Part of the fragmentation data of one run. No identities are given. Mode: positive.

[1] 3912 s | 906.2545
strong (>30%): 355.068 359.027 221.083 341.016 299.060 149.044 225.042 281.050 285.008 429.087 239.094
medium (5-30%): 415.035 400.983 167.055

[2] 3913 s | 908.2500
strong (>30%): 355.068 221.083 359.027 149.044 225.042 299.060 341.016 357.066 361.024 281.050 285.008 356.068 360.028 239.094

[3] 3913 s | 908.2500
strong (>30%): 429.116 431.113 430.129 355.073 357.060 341.009 356.061
medium (5-30%): 343.021 281.051 342.020 891.120 266.968 505.205 283.009

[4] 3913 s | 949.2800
strong (>30%): 885.948 864.850 409.421 838.080 930.885 931.722 665.456 838.704 639.641 872.622 854.433 836.425 932.819 747.793

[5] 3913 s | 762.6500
strong (>30%): 184.072 465.392
medium (5-30%): 463.377 601.516 491.407 573.485 100.112

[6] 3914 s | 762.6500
strong (>30%): 601.582 745.691 465.434 463.421 573.550 491.457 184.043
medium (5-30%): 575.583 663.469 727.714 547.544 519.497 545.517
weak (<5%): 746.365

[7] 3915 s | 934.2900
strong (>30%): 915.975 870.885 916.845 606.548 632.709 633.499 578.574
medium (5-30%): 871.787 631.546 651.634 605.649 604.643 650.564 888.988

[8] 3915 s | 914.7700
strong (>30%): 615.580 617.578 897.854 601.583 869.721
medium (5-30%): 897.086 599.590 613.520 879.917 855.717 587.505 619.690 896.108
weak (<5%): 616.572

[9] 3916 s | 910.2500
strong (>30%): 357.066 149.044 221.083 361.024 355.068 359.028 225.042 343.014 299.060 356.069 223.080 360.027 239.094 301.057

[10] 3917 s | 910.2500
strong (>30%): 431.135 432.137 430.181 357.087 429.158 433.123
medium (5-30%): 356.101 343.042 355.097 341.107 358.099 893.127 342.129 344.042

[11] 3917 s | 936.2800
strong (>30%): 918.764 917.902 875.854 634.583 872.966
medium (5-30%): 623.556 652.248 304.045 653.570 683.357 589.684 654.614 906.634 624.797

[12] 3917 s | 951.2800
strong (>30%): 932.960 934.031 865.579 907.063 919.406 891.596 669.622
medium (5-30%): 853.889 333.338 864.279 810.014 585.468 895.719 904.902

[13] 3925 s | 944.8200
strong (>30%): 881.817
medium (5-30%): 926.867 599.537

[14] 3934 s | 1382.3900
strong (>30%): 1125.833 1364.236 1322.439 1352.915 943.996 918.695 587.450 569.610
medium (5-30%): 933.965 1080.855

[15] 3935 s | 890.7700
strong (>30%): 845.839 617.581 577.618 589.588 591.578 575.580 873.815
medium (5-30%): 831.717 619.626 551.601 845.153 603.658 593.583 855.860

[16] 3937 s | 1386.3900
strong (>30%): 1020.123 615.113
medium (5-30%): 753.291

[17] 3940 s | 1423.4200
strong (>30%): 1405.421 849.757 601.580 1389.262 847.577 1363.168 822.560 821.726 1216.965 876.770
medium (5-30%): 850.696 641.632 1373.419 1064.127

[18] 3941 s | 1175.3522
strong (>30%): 237.078
medium (5-30%): 238.078 239.075 223.063 311.097 163.059

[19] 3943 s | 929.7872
strong (>30%): 911.851 647.592 869.919 603.633 631.490 871.770
medium (5-30%): 870.807 912.782 897.850 602.986 893.898 811.925 309.229 673.652

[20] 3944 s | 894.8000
strong (>30%): 894.806 575.562 577.563 551.560
medium (5-30%): 549.525 831.891 876.836 611.526 637.563 638.528 317.188 612.552 639.567
weak (<5%): 593.626

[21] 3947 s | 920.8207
strong (>30%): 920.831 857.807 601.554 575.533 577.543
medium (5-30%): 603.586 902.865 839.901 638.556 838.760 835.701
weak (<5%): 619.572 875.875 593.603

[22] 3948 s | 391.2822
strong (>30%): 279.145 148.994 113.100
medium (5-30%): 167.010 260.998 373.369

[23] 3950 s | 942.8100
strong (>30%): 897.934 615.577 879.929 924.849
medium (5-30%): 603.626 577.641 617.572 897.007 882.705 623.638 883.755 601.736 597.612 630.645

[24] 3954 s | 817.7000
strong (>30%): 184.001
medium (5-30%): 184.964 799.759 798.776
weak (<5%): 185.897

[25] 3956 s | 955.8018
strong (>30%): 937.839 897.927 895.806 923.897
medium (5-30%): 837.841 809.843 867.728 939.050 894.147 673.564 896.780 881.999 909.983 631.644

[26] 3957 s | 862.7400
strong (>30%): 589.580 845.847 827.813 549.545 591.599
medium (5-30%): 563.585 845.045 617.581 677.673 575.682 803.676 577.602 775.702 551.661

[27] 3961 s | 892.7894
strong (>30%): 184.072
medium (5-30%): 317.208 611.451 619.522 637.488 577.509 95.085 591.495
weak (<5%): 576.505 146.981

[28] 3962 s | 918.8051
strong (>30%): 617.567 591.558 873.837 575.551 619.615
medium (5-30%): 577.679 900.778 593.655 603.723 855.875 616.654 618.527 901.874 859.729

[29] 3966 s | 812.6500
strong (>30%): 627.599
medium (5-30%): 753.621 795.703 184.012 752.638 794.815 793.908
weak (<5%): 671.712 605.546 629.554 777.626 207.991

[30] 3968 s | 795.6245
strong (>30%): 196.994 777.710 763.642
medium (5-30%): 599.609 764.717 713.615 611.701 699.641 645.571 585.660 543.540 671.599 685.515 597.586

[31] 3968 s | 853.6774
strong (>30%): 184.072
medium (5-30%): 712.628 164.007 690.645 120.966 185.076 162.954 670.604
weak (<5%): 597.484

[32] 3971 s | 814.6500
strong (>30%): 184.033 797.750
medium (5-30%): 575.576 796.796 629.649 795.763 185.024 573.578 599.554 754.703
weak (<5%): 517.589 493.487

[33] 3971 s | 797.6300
strong (>30%): 797.632 197.080 184.072
medium (5-30%): 198.083 196.072
weak (<5%): 264.268

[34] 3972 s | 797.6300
strong (>30%): 197.056 738.668 765.755 779.807
medium (5-30%): 198.041 764.641 656.724 184.031 600.609 715.736 766.723 737.730 714.713 599.564

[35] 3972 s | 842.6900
strong (>30%): 183.994 797.751 825.832 824.788 197.079 657.734
medium (5-30%): 782.499 823.876 523.538 197.968 757.693 545.530 783.772 185.030

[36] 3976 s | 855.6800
strong (>30%): 796.752 714.673 837.836 797.705 599.570
medium (5-30%): 795.593 836.875 838.887 579.682 571.469 573.573 670.698 551.540 692.772

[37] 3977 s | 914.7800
strong (>30%): 615.554 897.863 879.810 601.621 617.577
medium (5-30%): 897.038 882.815 603.629 771.740 896.091 597.656 599.592 616.358
weak (<5%): 855.745

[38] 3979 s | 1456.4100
strong (>30%): 852.393 879.644 851.368 1411.987 923.813 821.549 817.882 1154.527 1256.578 1394.817
medium (5-30%): 1438.391 603.638 604.614 914.699

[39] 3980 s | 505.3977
strong (>30%): 487.433
medium (5-30%): 460.355 488.352 469.549 447.289 283.046 445.370 281.100 459.534 151.103 442.362 263.315 417.227 431.346

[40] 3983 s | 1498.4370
strong (>30%): 880.475 874.569 1281.001 775.522 625.648 602.673
medium (5-30%): 897.669 879.455 1269.427 623.505 626.792 599.751 1481.338 1379.490

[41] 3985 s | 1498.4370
strong (>30%): 899.608 897.513 898.560 879.740 873.584 623.627 1480.235 601.715
medium (5-30%): 845.514 903.408 896.625 599.537 1465.789 895.560

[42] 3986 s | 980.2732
strong (>30%): 299.060 359.027 355.068 149.044 281.050 221.083 341.016 225.042 415.035 239.094 285.008
medium (5-30%): 429.087 344.975 167.054

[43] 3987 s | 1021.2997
strong (>30%): 1003.010 641.585 659.730
medium (5-30%): 658.793 1004.054 632.716 630.649 919.782 631.731 839.761 940.037 1004.854 613.743 945.043

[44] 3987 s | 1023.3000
strong (>30%): 1005.064 1006.136 966.092 837.840 965.201 677.716 543.424 816.453 839.788
medium (5-30%): 958.933 882.917 923.887 835.935 577.585

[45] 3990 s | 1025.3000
strong (>30%): 1007.168 1008.240 965.598
medium (5-30%): 837.667 961.963 936.980 922.305 907.760 892.711 1016.484 963.128 994.386 838.785 643.388

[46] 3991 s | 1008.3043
strong (>30%): 990.012 991.016
medium (5-30%): 963.217 947.896 976.976 964.163 976.145 992.077 837.951 919.383 849.898 972.155 429.189 966.002

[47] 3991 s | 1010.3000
strong (>30%): 992.028 993.020
medium (5-30%): 656.906 922.307 952.077 974.413 821.888 980.912 633.585 563.428 947.102 911.041 968.302 928.839

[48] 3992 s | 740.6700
strong (>30%): 607.646 579.599 439.411 440.414 438.415 467.444 466.439 441.443 578.599 606.633 723.729
medium (5-30%): 437.398 465.442 551.554

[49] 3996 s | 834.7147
strong (>30%): 575.546 549.532 577.565
medium (5-30%): 603.585 817.765 561.522 649.603 774.666 775.630
weak (<5%): 747.577

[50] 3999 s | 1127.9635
strong (>30%): 1110.284 1067.989
medium (5-30%): 1070.074 1111.329 1109.256 1092.203 1066.112 838.801 1042.550 965.920 955.740 998.093 934.023 908.961

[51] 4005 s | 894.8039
strong (>30%): 184.072

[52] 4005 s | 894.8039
strong (>30%): 877.817 577.570 621.665 620.613 579.613 639.549
medium (5-30%): 597.496 578.610 595.640 613.608 877.065 599.592 594.594 593.560

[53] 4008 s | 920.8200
strong (>30%): 619.614 577.640 603.593 593.625 835.731 857.773 902.886
medium (5-30%): 838.734 605.549 875.903 575.594 618.581 621.650 591.672

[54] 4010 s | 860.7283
strong (>30%): 575.581
medium (5-30%): 603.620 843.845 604.624 825.800 601.570 578.602 843.013 577.590 587.502

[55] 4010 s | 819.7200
strong (>30%): 184.072
medium (5-30%): 185.076 186.077

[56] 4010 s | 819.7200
strong (>30%): 802.766 184.007 801.780
medium (5-30%): 521.477 520.495 601.543 522.447 184.951 800.751 602.571 575.543 547.504 546.498 784.848

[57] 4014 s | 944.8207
strong (>30%): 617.595 899.798 881.837 601.661 615.663 927.001 927.831 599.568
medium (5-30%): 619.599 603.591 579.641 605.673 598.563 597.538

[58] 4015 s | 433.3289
strong (>30%): 275.031 289.080 141.039 127.074 320.920 293.137 85.084
medium (5-30%): 322.907 307.165 148.959 415.490 99.114 416.292 210.991

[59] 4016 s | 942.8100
strong (>30%): 597.524 925.828
medium (5-30%): 647.597 924.832 621.596 623.548 645.574 883.716 599.586 907.830 910.833 337.334 882.818 897.988

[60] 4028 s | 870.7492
strong (>30%): 184.072
medium (5-30%): 613.477 319.222 95.085 185.076
weak (<5%): 614.478 109.101

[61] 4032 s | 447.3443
strong (>30%): 289.120 141.098 307.189
medium (5-30%): 99.092 148.989

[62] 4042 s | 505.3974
strong (>30%): 460.430 283.013 488.541 447.079 486.829 281.131 445.424 497.038 417.194 496.400 489.246
medium (5-30%): 469.355 405.448 319.390

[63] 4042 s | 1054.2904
strong (>30%): 355.068 299.060 221.083 149.044 359.027 281.050 225.042 285.008 239.094 341.016
medium (5-30%): 415.034 344.975 400.983 167.054

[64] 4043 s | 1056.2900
strong (>30%): 355.068 149.044 221.083 299.060 281.050 359.027 225.042 285.008 239.093 356.068 341.016 357.066
medium (5-30%): 300.061 360.027

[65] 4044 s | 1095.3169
strong (>30%): 1078.090 1036.073
medium (5-30%): 1079.045 1038.189 837.861 982.937 1034.115 1049.956 1009.130 1036.965 712.953 587.785 512.618 1022.074

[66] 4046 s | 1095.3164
strong (>30%): 1077.494 1035.163
medium (5-30%): 1034.163 1037.203 1059.152 1076.472 1007.163 994.888 1079.319 936.698 799.493 440.430 384.367 1032.979

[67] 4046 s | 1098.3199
strong (>30%): 1080.356 1056.843 833.909 1062.156
medium (5-30%): 1024.826 775.739 968.216 993.156 714.055 924.072 597.726 1063.317 808.968 791.755

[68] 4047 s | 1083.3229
strong (>30%): 1066.079 1024.049 837.786 1067.046 1048.922
medium (5-30%): 1025.907 1010.040 1027.011 1048.118 996.443 803.820 999.776 506.432 910.228

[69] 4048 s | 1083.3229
strong (>30%): 1065.023 1066.201 1023.970 506.332
medium (5-30%): 1021.393 430.138 494.323 1035.993 736.840 753.999 838.985 1047.178 429.126 837.841

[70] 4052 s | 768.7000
strong (>30%): 523.552 522.551 495.535 494.505 496.523 551.557 497.528 550.593
medium (5-30%): 579.609 468.510 751.752 521.557 469.506 578.600

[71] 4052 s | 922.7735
strong (>30%): 184.072 654.616 778.605
medium (5-30%): 638.481 252.104 185.076 599.954 809.896 507.698 581.352 528.554 171.892 593.238 660.838

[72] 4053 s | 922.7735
strong (>30%): 837.788
medium (5-30%): 575.668 905.927 577.571 904.799 576.616 621.755 638.647 493.509 605.641 579.623 640.662 595.687 491.450

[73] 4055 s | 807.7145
strong (>30%): 184.072
medium (5-30%): 210.112 624.568 95.084
weak (<5%): 109.101 125.000 146.981

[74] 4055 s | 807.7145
strong (>30%): 789.870 748.587 772.578 790.732 534.483 788.975 580.599 749.527 551.576 552.681
medium (5-30%): 183.948 523.617 550.618 524.571

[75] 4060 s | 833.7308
strong (>30%): 816.827 774.739 815.844 578.641 606.630 577.621
medium (5-30%): 692.752 773.723 560.611 355.150 814.939 575.618 559.674 356.156

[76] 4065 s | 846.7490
strong (>30%): 184.072
medium (5-30%): 185.076 109.099 574.496 95.085 460.909
weak (<5%): 353.041 617.454 510.476 371.739 776.939 316.911 290.228 561.726

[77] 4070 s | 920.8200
strong (>30%): 903.851
medium (5-30%): 623.594 573.583 575.572 649.585 599.595 885.872 625.590 574.587 577.654 597.484 619.604 601.588 621.615

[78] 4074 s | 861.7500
strong (>30%): 844.846 843.861 581.581 801.895
medium (5-30%): 619.632 802.753 604.751 579.643 583.617 603.714 676.625 605.656 607.014 621.542

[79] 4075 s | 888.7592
strong (>30%): 603.660
medium (5-30%): 871.886 589.616 601.648 853.862 571.567
weak (<5%): 871.124

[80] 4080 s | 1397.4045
strong (>30%): 1339.337 1355.380 823.656 1212.759 1250.910 1295.494 1380.483 1338.329 1349.354
medium (5-30%): 1068.156 1026.029 1300.248 940.161 872.988

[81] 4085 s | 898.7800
strong (>30%): 275.198 641.508 95.085 597.490 109.101 619.469 303.230 595.464 643.464 319.223 573.484 304.232 599.508 645.492

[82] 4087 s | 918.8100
strong (>30%): 901.848 573.567 883.886 603.593 623.555 617.550
medium (5-30%): 645.617 619.622 599.644 605.695 901.079 601.589 597.565 313.257

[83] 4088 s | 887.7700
strong (>30%): 870.825
medium (5-30%): 870.092 603.542 616.553 852.856 605.547 590.576 827.788 868.952
weak (<5%): 576.591 607.641

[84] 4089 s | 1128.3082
strong (>30%): 355.068 221.083 149.044 299.061 225.042 359.027 281.050 356.069 285.008 239.094 341.016 360.027
medium (5-30%): 300.060 222.083

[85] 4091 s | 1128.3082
strong (>30%): 149.044 299.060 221.083 225.042 359.027 285.008 281.050 355.068 239.094 341.016
medium (5-30%): 344.975 400.983 167.055 266.997

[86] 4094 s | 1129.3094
strong (>30%): 221.083 149.044 225.042 355.068 299.060 359.026 281.050 285.008 356.068 341.016 300.061 239.094 357.065 360.027

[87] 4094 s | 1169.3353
strong (>30%): 1153.134 1152.188 983.077 616.033 1134.134 493.517 787.617 742.636 1131.071 1092.189
medium (5-30%): 1112.140 901.798 1082.096 1037.233

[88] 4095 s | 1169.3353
strong (>30%): 1151.200 1152.267 821.995 1092.413 1109.431
medium (5-30%): 953.627 734.773 1011.202 1133.198 1081.160 1038.138 1111.964 1035.953 481.472

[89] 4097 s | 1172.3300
strong (>30%): 1155.224 1154.354 920.867 919.798 1136.255
medium (5-30%): 1025.807 915.584 1111.741 692.476 499.697 1040.004 833.802 1127.182 940.707

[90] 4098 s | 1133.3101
strong (>30%): 149.044 225.041 221.083 299.060 285.007 227.037 300.061 281.049 287.005 223.080 301.057 359.029
medium (5-30%): 361.025 286.009

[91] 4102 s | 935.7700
strong (>30%): 918.872 875.889
medium (5-30%): 917.838 877.872 602.585 638.591 601.580 683.357 588.576 636.639 900.822 587.578 600.592 635.712

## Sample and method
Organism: Mus musculus
Mass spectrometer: LTQ Orbitrap Velos
Time: 1 days
Material: lung
Method: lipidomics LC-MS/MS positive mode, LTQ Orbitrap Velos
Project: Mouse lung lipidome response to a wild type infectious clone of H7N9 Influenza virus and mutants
